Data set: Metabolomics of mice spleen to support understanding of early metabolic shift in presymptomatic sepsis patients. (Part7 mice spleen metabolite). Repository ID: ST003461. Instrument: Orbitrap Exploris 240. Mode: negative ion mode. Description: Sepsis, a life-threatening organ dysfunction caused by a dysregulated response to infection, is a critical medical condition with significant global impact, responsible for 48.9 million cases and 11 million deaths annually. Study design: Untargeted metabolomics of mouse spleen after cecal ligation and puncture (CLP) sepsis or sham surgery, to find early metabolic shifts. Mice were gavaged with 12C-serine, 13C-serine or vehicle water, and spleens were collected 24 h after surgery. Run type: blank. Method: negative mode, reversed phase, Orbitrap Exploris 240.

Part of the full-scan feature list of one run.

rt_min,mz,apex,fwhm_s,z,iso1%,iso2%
5.29,123.878,9.3e4,26,-,-,-
5.29,242.852,3.5e4,63,-,-,-
5.29,134.895,2.7e4,19,-,-,-
5.29,158.939,2.5e4,59,-,-,-
5.30,235.858,3.2e4,25,-,-,-
5.31,318.798,4.4e4,34,-,-,-
5.31,184.856,3.0e4,61,-,-,-
5.32,265.851,6.6e4,74,-,-,-
5.32,375.843,3.4e4,40,1,42,-
5.33,327.831,2.5e4,30,-,-,-
5.35,223.840,4.1e4,72,-,-,-
5.35,466.817,3.5e4,34,-,-,-
5.35,292.869,2.5e4,18,-,-,-
5.35,534.805,2.5e4,13,-,-,-
5.36,203.886,8.2e4,29,-,-,-
5.36,157.899,6.5e4,39,-,-,-
5.36,185.875,5.0e4,49,-,-,-
5.36,420.841,2.8e4,70,-,-,-
5.36,534.780,2.6e4,19,-,-,-
5.36,218.817,2.3e4,18,-,-,-
5.37,611.718,5.6e4,16,-,-,-
5.37,474.760,2.4e4,14,-,-,-
5.38,169.925,5.6e4,19,-,-,-
5.38,724.702,3.2e4,34,-,-,-
5.39,408.789,3.1e4,34,-,-,-
5.39,483.793,2.4e4,42,-,-,-
5.39,443.831,2.4e4,27,-,-,-
5.39,207.051,2.4e4,27,-,-,-
5.40,521.774,6.2e4,42,-,-,-
5.40,224.895,6.2e4,37,-,-,-
5.40,349.836,4.6e4,13,-,-,-
5.40,486.786,3.3e4,11,-,-,-
5.40,159.897,2.8e4,21,-,-,-
5.40,176.979,2.5e4,32,-,-,-
5.40,622.707,2.4e4,22,-,-,-
5.42,437.814,2.4e4,36,-,-,-
5.43,191.932,3.1e4,10,-,-,-
5.43,222.985,2.6e4,42,-,-,-
5.43,601.688,2.5e4,15,-,-,-
5.43,274.960,2.5e4,83,-,-,-
5.43,443.758,2.2e4,54,-,-,-
5.44,556.720,4.7e4,33,-,-,-
5.44,262.858,3.1e4,74,-,-,-
5.44,210.867,2.9e4,16,-,-,-
5.44,100.905,2.2e4,18,-,-,-
5.45,213.915,9.7e4,31,-,-,-
5.45,279.906,7.1e4,25,-,-,-
5.45,234.924,6.2e4,15,-,-,-
5.46,478.777,2.5e4,22,-,-,-
5.46,277.877,2.3e4,77,-,-,-
5.48,472.834,3.6e4,28,-,-,-
5.48,216.871,3.5e4,8,-,-,-
5.48,143.865,2.7e4,63,-,-,-
5.48,178.904,2.3e4,28,-,-,-
5.48,227.901,2.3e4,18,-,-,-
5.49,247.885,2.8e4,70,-,-,-
5.49,324.835,2.8e4,21,-,-,-
5.49,191.842,2.2e4,12,-,-,-
5.50,94.917,2.2e4,18,-,-,-
5.51,609.914,5.4e4,4,-,-,-
5.51,199.007,3.9e4,7,-,-,-
5.52,305.989,1.0e5,3,-,-,-
5.52,332.964,9.9e4,4,-,-,-
5.52,503.152,9.4e4,3,-,-,-
5.52,316.057,9.2e4,3,-,-,-
5.52,229.937,9.1e4,3,-,-,-
5.52,334.035,8.7e4,4,-,-,-
5.52,473.988,8.4e4,3,-,-,-
5.52,157.931,8.3e4,3,-,-,-
5.52,265.023,8.2e4,3,-,-,-
5.52,429.978,8.0e4,3,-,-,-
5.52,299.919,7.7e4,5,-,-,-
5.52,309.984,7.4e4,3,-,-,-
5.52,143.952,6.8e4,3,-,-,-
5.52,465.955,5.7e4,3,-,-,-
5.52,189.940,5.2e4,3,-,-,-
5.52,302.080,5.1e4,3,-,-,-
5.52,185.947,5.0e4,5,-,-,-
5.52,186.934,4.6e4,3,-,-,-
5.52,161.045,4.4e4,290,-,-,-
5.52,338.830,3.7e4,3,-,-,-
5.52,340.008,3.4e4,3,-,-,-
5.52,621.914,3.3e4,4,-,-,-
5.52,448.011,3.1e4,3,-,-,-
5.52,141.936,3.1e4,7,-,-,-
5.52,89.941,2.5e4,7,-,-,-
5.53,272.048,9.6e4,3,-,-,-
5.53,322.998,9.0e4,3,-,-,-
5.53,262.018,8.5e4,3,-,-,-
5.53,434.980,8.3e4,4,-,-,-
5.53,325.014,8.1e4,3,-,-,-
5.53,240.109,8.1e4,3,-,-,-
5.53,171.116,8.1e4,3,-,-,-
5.53,306.028,7.5e4,3,-,-,-
5.53,203.082,7.3e4,3,-,-,-
5.53,511.149,7.2e4,3,-,-,-
5.53,346.007,7.2e4,3,-,-,-
5.53,378.007,7.0e4,3,-,-,-
5.53,344.007,6.2e4,3,-,-,-
5.53,319.993,5.9e4,3,-,-,-
5.53,367.027,5.2e4,3,-,-,-
5.53,290.057,5.1e4,3,-,-,-
5.53,341.042,5.1e4,3,-,-,-
5.53,175.942,4.7e4,5,-,-,-
5.53,316.018,4.4e4,3,-,-,-
5.53,324.006,4.1e4,3,-,-,-
5.53,146.935,4.1e4,14,-,-,-
5.53,454.027,3.9e4,3,-,-,-
5.53,474.977,3.6e4,3,-,-,-
5.53,87.009,3.5e4,146,-,-,-
5.53,295.999,3.5e4,3,-,-,-
5.53,252.997,3.4e4,3,-,-,-
5.53,142.944,3.3e4,3,-,-,-
5.53,345.008,2.7e4,3,-,-,-
5.53,287.088,2.3e4,3,-,-,-
5.54,334.961,8.7e4,4,-,-,-
5.54,355.076,5.6e4,3,-,-,-
5.54,453.954,4.8e4,3,-,-,-
5.54,306.009,4.3e4,3,-,-,-
5.54,321.872,3.9e4,16,-,-,-
5.54,611.913,3.2e4,5,-,-,-
5.54,580.910,3.1e4,4,-,-,-
5.54,386.005,3.1e4,4,-,-,-
5.54,195.913,2.6e4,80,-,-,-
5.54,336.957,2.3e4,3,-,-,-
5.56,238.858,9.4e4,4,-,-,-
5.56,339.838,7.0e4,13,-,-,-
5.56,141.868,6.7e4,7,-,-,-
5.56,240.855,6.0e4,9,-,-,-
5.56,210.950,5.1e4,6,-,-,-
5.56,130.875,3.9e4,7,-,-,-
5.56,341.835,3.1e4,11,-,-,-
5.56,158.847,3.0e4,8,-,-,-
5.57,298.835,5.0e4,18,-,-,-
5.57,199.887,4.8e4,5,-,-,-
5.57,210.867,4.6e4,3,-,-,-
5.57,228.960,3.1e4,14,-,-,-
5.58,365.948,2.2e4,3,-,-,-
5.59,255.822,8.7e4,59,-,-,-
5.59,257.819,8.0e4,54,-,-,-
5.59,265.890,4.5e4,39,-,-,-
5.59,259.816,3.7e4,24,-,-,-
5.59,179.842,2.9e4,17,-,-,-
5.59,220.845,2.3e4,56,-,-,-
5.60,215.905,2.6e4,8,-,-,-
5.61,283.856,9.1e4,70,-,-,-
5.61,119.907,8.9e4,5,-,-,-
5.61,189.870,8.9e4,47,-,-,-
5.61,199.805,7.0e4,27,-,-,-
5.61,285.853,6.2e4,49,-,-,-
5.61,232.859,4.0e4,37,-,-,-
5.61,157.863,3.9e4,70,-,-,-
5.61,210.879,3.6e4,19,-,-,-
5.61,134.895,3.6e4,4,-,-,-
5.61,121.905,3.0e4,4,-,-,-
5.61,365.884,2.3e4,10,-,-,-
5.61,200.851,2.3e4,6,-,-,-
5.61,147.947,2.2e4,4,-,-,-
5.63,177.845,3.2e4,6,-,-,-
5.63,273.827,2.6e4,5,-,-,-
5.63,216.871,2.5e4,4,-,-,-
5.66,128.871,2.9e4,85,-,-,-
5.67,285.909,3.9e4,161,-,-,-
5.67,277.877,2.7e4,64,-,-,-
5.69,317.973,2.2e4,3,-,-,-
5.72,340.836,3.4e4,96,-,-,-
5.72,220.909,3.2e4,41,-,-,-
5.74,199.899,1.0e5,63,-,-,-
5.74,143.884,7.1e4,45,-,-,-
5.78,244.884,3.0e4,16,-,-,-
5.78,275.824,2.7e4,14,-,-,-
5.78,463.792,2.6e4,40,-,-,-
5.78,158.939,2.2e4,12,-,-,-
5.79,500.784,3.6e4,16,-,-,-
5.79,408.789,3.5e4,53,-,-,-
5.79,654.720,3.0e4,35,1,45,-
5.79,646.686,2.7e4,32,-,-,-
5.79,257.857,2.5e4,36,-,-,-
5.79,420.789,2.4e4,61,-,-,-
5.80,178.904,3.2e4,58,-,-,-
5.80,155.909,2.9e4,36,-,-,-
5.80,227.901,2.8e4,32,-,-,-
5.80,342.825,2.2e4,54,-,-,-
5.82,162.934,2.3e4,38,-,-,-
5.82,145.924,2.2e4,14,-,-,-
5.85,242.887,8.2e4,67,-,-,-
5.86,455.758,2.9e4,33,-,-,-
5.86,488.780,2.2e4,11,-,-,-
5.88,275.880,6.1e4,77,-,-,-
5.88,599.718,3.2e4,37,-,-,-
5.91,509.797,3.0e4,36,-,-,-
5.93,181.908,2.8e4,39,-,-,-
5.93,294.841,2.4e4,49,-,-,-
5.95,145.881,4.0e4,27,-,-,-
5.96,453.786,8.4e4,61,-,-,-
5.96,146.935,2.6e4,22,-,-,-
5.97,611.718,4.7e4,42,-,-,-
5.97,495.791,3.2e4,21,-,-,-
5.97,451.791,2.7e4,29,-,-,-
5.98,98.907,5.5e4,38,-,-,-
5.98,673.705,2.5e4,54,-,-,-
5.98,280.869,2.5e4,33,-,-,-
5.99,308.864,8.6e4,44,-,-,-
5.99,556.720,4.6e4,47,-,-,-
5.99,492.795,2.8e4,31,-,-,-
6.00,657.717,3.3e4,30,-,-,-
6.00,159.887,2.3e4,74,-,-,-
6.02,558.717,2.3e4,28,-,-,-
6.05,197.852,2.4e4,48,-,-,-
6.07,309.856,4.6e4,40,-,-,-
6.09,227.879,2.6e4,34,-,-,-
6.09,228.897,2.5e4,77,-,-,-
6.09,209.923,2.4e4,48,-,-,-
6.10,138.860,2.3e4,19,-,-,-
6.13,171.879,4.9e4,77,-,-,-
6.13,201.124,3.4e4,3,-,-,-
6.13,346.047,2.5e4,3,-,-,-
6.13,483.792,2.4e4,39,-,-,-
6.13,474.835,2.4e4,14,-,-,-
6.14,474.760,2.7e4,52,-,-,-
6.14,321.841,2.4e4,43,-,-,-
6.14,341.836,2.3e4,8,-,-,-
6.16,171.012,3.3e4,9,-,-,-
6.16,224.909,2.8e4,24,-,-,-
6.16,472.761,2.2e4,48,-,-,-
6.17,316.801,8.9e4,27,-,-,-
6.17,443.758,2.2e4,39,-,-,-
6.18,299.825,3.2e4,18,-,-,-
6.18,168.875,2.2e4,18,-,-,-
6.19,267.848,5.1e4,71,-,-,-
6.19,126.905,2.6e4,43,-,-,-
6.20,136.872,4.1e4,70,-,-,-
6.20,243.033,3.6e4,3,-,-,-
6.20,456.788,2.5e4,25,-,-,-
6.20,180.862,2.4e4,19,-,-,-
6.21,174.829,4.3e4,44,-,-,-
6.21,145.051,3.1e4,5,-,-,-
6.22,240.855,5.8e4,70,-,-,-
6.22,191.855,2.2e4,25,-,-,-
6.23,172.830,9.2e4,70,-,-,-
6.25,295.881,4.1e4,63,-,-,-
6.25,184.878,2.3e4,36,-,-,-
6.26,265.851,7.7e4,73,-,-,-
6.26,218.817,3.3e4,48,-,-,-
6.27,203.844,5.0e4,40,-,-,-
6.27,216.871,3.2e4,5,-,-,-
6.28,223.840,3.8e4,55,-,-,-
6.28,278.828,2.6e4,56,-,-,-
6.28,263.853,2.4e4,36,-,-,-
6.29,519.779,2.4e4,45,-,-,-
6.29,208.977,2.3e4,22,-,-,-
6.29,273.881,2.3e4,49,-,-,-
6.30,282.989,4.4e4,4,-,-,-
6.30,302.913,3.1e4,5,-,-,-
6.30,292.884,2.7e4,3,-,-,-
6.30,111.020,2.3e4,46,-,-,-
6.32,488.829,2.4e4,10,-,-,-
6.33,146.935,3.4e4,33,-,-,-
6.33,330.827,2.8e4,102,-,-,-
6.33,232.840,2.7e4,50,-,-,-
6.33,124.891,2.2e4,53,-,-,-
6.33,492.794,2.2e4,20,-,-,-
6.35,265.877,3.4e4,37,-,-,-
6.36,214.880,3.3e4,8,-,-,-
6.37,134.875,3.7e4,57,-,-,-
6.37,274.960,3.4e4,39,-,-,-
6.37,121.029,3.3e4,8,-,-,-
6.39,165.019,5.5e4,5,-,-,-
6.39,212.864,2.6e4,19,-,-,-
6.42,242.852,5.6e4,70,-,-,-
6.43,220.814,3.6e4,53,-,-,-
6.43,159.860,2.4e4,83,-,-,-
6.43,410.812,2.4e4,72,-,-,-
6.44,165.933,2.9e4,50,-,-,-
6.44,273.827,2.4e4,14,-,-,-
6.44,257.857,2.4e4,12,-,-,-
6.44,417.851,2.2e4,20,-,-,-
6.46,91.912,8.4e4,86,-,-,-
6.46,93.909,3.4e4,39,-,-,-
6.47,185.884,4.7e4,106,-,-,-
6.47,88.933,3.4e4,29,-,-,-
6.47,176.979,3.2e4,72,-,-,-
6.47,654.721,2.6e4,6,-,-,-
6.47,205.933,2.5e4,6,-,-,-
6.47,244.849,2.4e4,55,-,-,-
6.48,213.964,8.7e4,4,-,-,-
6.48,179.842,2.8e4,7,-,-,-
6.48,247.885,2.5e4,59,-,-,-
6.48,378.918,2.3e4,7,-,-,-
6.49,269.975,6.0e4,4,-,-,-
6.49,305.952,3.2e4,3,-,-,-
6.49,180.862,3.1e4,30,-,-,-
6.50,394.817,3.2e4,20,-,-,-
6.50,252.830,3.2e4,22,-,-,-
6.50,667.704,2.6e4,74,-,-,-
6.50,111.020,2.4e4,29,-,-,-
6.50,437.814,2.3e4,58,-,-,-
6.50,143.932,2.2e4,38,-,-,-
6.51,271.166,5.7e4,3,-,-,-
6.51,191.843,4.5e4,49,-,-,-
6.51,248.850,2.4e4,50,-,-,-
6.54,257.049,4.7e4,3,-,-,-
6.54,290.854,2.3e4,25,-,-,-
6.54,227.902,2.2e4,30,-,-,-
6.56,271.874,3.8e4,39,-,-,-
6.56,269.838,3.4e4,34,-,-,-
6.56,305.870,2.7e4,26,-,-,-
6.57,271.835,2.8e4,45,-,-,-
6.58,193.839,6.0e4,45,-,-,-
6.58,483.792,2.2e4,13,-,-,-
6.60,556.764,2.5e4,17,-,-,-
6.60,558.718,2.2e4,13,-,-,-
6.61,235.858,9.8e4,55,-,-,-
6.61,159.897,7.4e4,25,-,-,-
6.61,281.903,4.6e4,21,-,-,-
6.61,216.871,3.6e4,39,-,-,-
6.61,211.831,2.9e4,68,-,-,-
6.61,120.908,2.4e4,10,-,-,-
6.61,529.802,2.2e4,10,-,-,-
6.62,214.867,9.4e4,35,-,-,-
6.62,122.894,6.4e4,71,-,-,-
6.62,191.860,5.6e4,41,-,-,-
6.62,184.856,4.8e4,14,-,-,-
6.62,186.853,3.6e4,37,-,-,-
6.62,293.897,3.6e4,10,-,-,-
6.62,280.825,2.6e4,26,-,-,-
6.62,179.842,2.2e4,10,-,-,-
6.62,147.947,2.2e4,7,-,-,-
6.63,185.875,8.0e4,74,1,20,-
6.63,200.851,2.3e4,14,-,-,-
6.64,195.837,3.1e4,24,-,-,-
6.64,303.926,2.8e4,11,-,-,-
6.64,304.915,2.6e4,4,-,-,-
6.64,261.900,2.4e4,35,-,-,-
6.66,269.877,6.0e4,20,-,-,-
6.66,252.881,2.6e4,68,-,-,-
6.67,159.066,3.7e4,3,-,-,-
6.67,222.901,2.5e4,24,-,-,-
6.68,318.798,5.9e4,23,-,-,-
6.69,216.864,5.8e4,31,-,-,-
6.69,102.934,5.5e4,6,-,-,-
6.69,190.933,2.2e4,6,-,-,-
6.70,219.951,5.9e4,45,-,-,-
6.70,193.857,5.8e4,38,-,-,-
6.70,218.868,3.4e4,84,-,-,-
6.71,237.855,2.2e4,43,-,-,-
6.71,592.837,2.2e4,10,-,-,-
6.73,178.880,7.4e4,75,-,-,-
6.73,279.866,3.7e4,46,-,-,-
6.73,143.865,3.7e4,76,-,-,-
6.73,608.735,2.9e4,14,-,-,-
6.73,94.917,2.6e4,7,-,-,-
6.73,146.935,2.5e4,29,-,-,-
6.73,204.974,2.5e4,18,-,-,-
6.74,331.906,3.1e4,5,-,-,-
6.75,297.827,7.3e4,42,-,-,-
6.75,195.904,3.6e4,53,-,-,-
6.75,173.876,3.4e4,80,-,-,-
6.75,195.855,2.8e4,66,-,-,-
6.75,162.933,2.5e4,8,-,-,-
6.75,126.905,2.3e4,3,-,-,-
6.76,121.029,6.5e4,4,-,-,-
6.76,168.876,2.7e4,47,-,-,-
6.77,134.895,8.4e4,3,-,-,-
6.77,145.924,5.4e4,16,-,-,-
6.77,146.931,4.5e4,34,-,-,-
6.77,205.883,4.4e4,18,-,-,-
6.77,207.012,3.9e4,5,-,-,-
6.77,165.894,3.5e4,18,-,-,-
6.77,241.914,3.2e4,5,-,-,-
6.77,127.942,3.0e4,14,-,-,-
6.77,365.884,2.6e4,5,-,-,-
6.77,358.841,2.4e4,21,-,-,-
6.78,224.909,3.0e4,40,-,-,-
6.78,281.863,2.9e4,19,-,-,-
6.79,187.842,3.8e4,24,-,-,-
6.81,408.789,2.8e4,52,-,-,-
6.81,294.841,2.3e4,14,-,-,-
6.82,240.872,8.9e4,59,-,-,-
6.82,150.876,7.6e4,48,-,-,-
6.82,339.807,4.8e4,44,-,-,-
6.82,222.985,3.1e4,20,-,-,-
6.83,271.065,5.9e4,3,-,-,-
6.83,256.867,3.8e4,28,-,-,-
6.83,180.905,3.8e4,34,-,-,-
6.83,228.908,3.6e4,35,-,-,-
6.83,160.976,2.6e4,21,-,-,-
6.84,367.013,4.6e4,3,-,-,-
6.84,377.041,4.5e4,3,-,-,-
6.84,331.036,3.9e4,3,-,-,-
6.84,204.897,3.7e4,35,-,-,-
6.84,178.911,2.4e4,17,-,-,-
6.85,236.979,7.6e4,4,-,-,-
6.85,210.867,6.1e4,56,-,-,-
6.85,206.855,5.0e4,39,-,-,-
6.86,337.891,7.2e4,2,-,-,-
6.86,291.885,7.2e4,6,-,-,-
6.87,301.914,7.7e4,3,-,-,-
6.87,311.943,4.8e4,3,-,-,-
6.87,357.948,4.6e4,3,-,-,-
